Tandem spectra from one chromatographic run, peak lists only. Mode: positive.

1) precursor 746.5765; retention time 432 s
{"peaks": [[95.082,16],[124.998,25],[166.005,16],[184.069,100],[599.177,16],[603.516,19],[604.546,19],[605.554,20],[606.556,16],[746.584,17]]}

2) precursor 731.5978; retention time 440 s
{"peaks": [[184.071,100],[185.075,41],[337.268,14],[339.038,16],[394.855,12],[399.371,12],[491.875,14],[555.856,13],[589.548,14],[591.543,13]]}

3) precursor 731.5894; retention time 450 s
{"peaks": [[98.978,13],[119.999,11],[128.043,14],[133.079,12],[184.069,100],[332.872,12],[339.173,14],[537.230,13],[591.536,15],[592.532,13]]}

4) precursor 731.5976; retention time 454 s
{"peaks": [[85.901,11],[125.000,11],[156.173,12],[184.071,100],[185.073,21],[205.197,15],[322.313,11],[430.249,11],[590.544,13],[591.527,16]]}

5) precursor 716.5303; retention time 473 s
{"peaks": [[113.102,13],[184.070,100],[184.140,14],[232.883,12],[282.953,11],[306.001,11],[340.312,12],[466.019,13],[575.502,18],[577.521,40]]}

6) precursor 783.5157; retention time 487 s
{"peaks": [[184.070,100],[195.001,9],[265.245,10],[462.335,9],[542.479,10],[641.602,9],[722.589,11],[723.498,9],[780.541,12],[781.614,12]]}

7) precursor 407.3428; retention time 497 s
{"peaks": [[119.084,19],[121.064,14],[130.173,19],[181.176,13],[184.072,100],[185.076,27],[264.266,14],[271.121,15],[368.230,12],[405.268,13]]}

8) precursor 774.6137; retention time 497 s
{"peaks": [[139.143,10],[184.070,100],[185.074,20],[277.217,12],[338.302,11],[369.326,12],[385.280,14],[428.868,10],[631.567,12],[716.524,10]]}

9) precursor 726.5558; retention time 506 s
{"peaks": [[155.005,17],[184.070,100],[337.269,20],[361.277,27],[542.488,65],[543.489,44],[666.479,79],[667.585,19],[668.489,21],[724.517,23]]}

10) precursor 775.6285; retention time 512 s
{"peaks": [[184.070,100],[264.263,10],[312.890,10],[362.141,11],[385.274,14],[386.279,14],[587.720,10],[633.680,11],[652.357,12],[773.530,12]]}

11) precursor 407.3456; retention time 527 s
{"peaks": [[95.077,13],[121.099,15],[177.063,15],[184.034,15],[184.070,79],[191.212,12],[217.135,15],[262.255,12],[264.269,100],[279.173,15]]}

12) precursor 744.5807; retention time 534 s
{"peaks": [[104.103,4],[125.002,4],[184.070,100],[186.081,4],[265.249,5],[603.537,20],[604.540,8],[605.549,28],[606.550,14],[684.487,6]]}

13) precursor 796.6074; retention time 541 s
{"peaks": [[92.089,13],[136.903,14],[184.069,100],[186.074,14],[299.974,14],[659.586,14],[726.565,21],[793.572,13],[794.606,26],[796.614,20]]}

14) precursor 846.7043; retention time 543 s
{"peaks": [[86.091,5],[104.098,4],[113.127,4],[184.070,100],[185.075,12],[657.577,4],[661.612,21],[662.602,5],[702.615,4],[843.706,4]]}

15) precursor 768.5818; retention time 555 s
{"peaks": [[101.064,12],[121.097,12],[152.187,14],[184.071,100],[185.075,23],[314.270,16],[428.022,11],[577.518,20],[579.533,20],[711.501,14]]}

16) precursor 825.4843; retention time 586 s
{"peaks": [[165.105,10],[184.071,100],[259.101,10],[264.265,10],[288.973,12],[305.978,51],[306.978,26],[310.283,9],[823.526,11],[825.483,15]]}

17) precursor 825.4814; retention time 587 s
{"peaks": [[47.950,11],[124.995,11],[165.107,13],[184.071,100],[288.969,11],[305.979,68],[306.982,11],[648.474,11],[823.662,12],[825.482,14]]}

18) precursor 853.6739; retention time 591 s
{"peaks": [[184.072,100],[206.061,19],[349.353,17],[467.239,17],[492.859,16],[783.571,19],[794.595,33],[807.996,17],[851.688,28],[853.676,90]]}

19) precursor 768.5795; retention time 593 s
{"peaks": [[120.964,15],[164.001,21],[184.072,100],[195.005,18],[441.236,21],[606.550,14],[626.511,24],[627.547,16],[631.566,24],[710.532,15]]}

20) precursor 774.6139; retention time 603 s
{"peaks": [[113.074,10],[124.991,13],[164.004,11],[184.029,11],[184.071,100],[185.076,11],[195.004,17],[226.042,11],[733.616,11],[772.629,11]]}

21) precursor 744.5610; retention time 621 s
{"peaks": [[104.102,12],[149.125,9],[184.071,100],[348.187,10],[386.287,12],[603.527,14],[604.540,11],[605.550,38],[606.555,10],[684.507,11]]}

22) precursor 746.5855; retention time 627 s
{"peaks": [[184.070,100],[267.263,11],[308.301,12],[364.263,14],[603.534,22],[604.538,11],[605.539,39],[618.522,14],[649.553,15],[744.665,12]]}

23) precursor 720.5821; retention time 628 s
{"peaks": [[89.893,15],[184.070,100],[195.002,16],[542.485,18],[575.491,16],[577.514,44],[577.567,22],[578.523,17],[587.541,15],[666.477,15]]}

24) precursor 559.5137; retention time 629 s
{"peaks": [[80.946,11],[107.051,8],[166.886,12],[254.995,11],[314.956,10],[358.950,9],[545.508,10],[556.576,11],[557.564,10],[559.515,100]]}

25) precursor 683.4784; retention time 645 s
{"peaks": [[217.100,15],[231.946,14],[278.774,13],[432.320,14],[551.316,14],[559.583,13],[594.800,13],[615.497,100],[616.497,38],[618.509,13]]}

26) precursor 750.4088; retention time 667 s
{"peaks": [[184.068,6],[184.094,5],[186.079,5],[253.070,5],[709.384,100],[710.387,45],[711.382,57],[712.378,16],[748.470,6],[748.522,5]]}

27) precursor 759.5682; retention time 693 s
{"peaks": [[124.997,14],[146.989,13],[184.071,100],[185.077,14],[221.131,13],[226.951,13],[253.068,13],[457.314,13],[648.443,13],[759.565,32]]}

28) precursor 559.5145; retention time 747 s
{"peaks": [[103.107,15],[131.004,14],[162.051,17],[177.016,14],[184.893,15],[185.118,15],[216.921,16],[226.956,22],[365.218,17],[559.513,100]]}

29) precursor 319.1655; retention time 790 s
{"peaks": [[86.087,12],[212.102,22],[213.113,16],[214.115,17],[236.098,14],[237.110,29],[238.109,17],[278.145,17],[302.140,14],[319.166,100]]}

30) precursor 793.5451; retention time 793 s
{"peaks": [[184.071,96],[216.915,28],[354.895,22],[542.489,23],[605.548,100],[606.556,46],[666.485,42],[725.553,47],[726.565,23],[790.532,21]]}

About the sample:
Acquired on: maXis
Run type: blank
Project: 3D WinCF Tubes
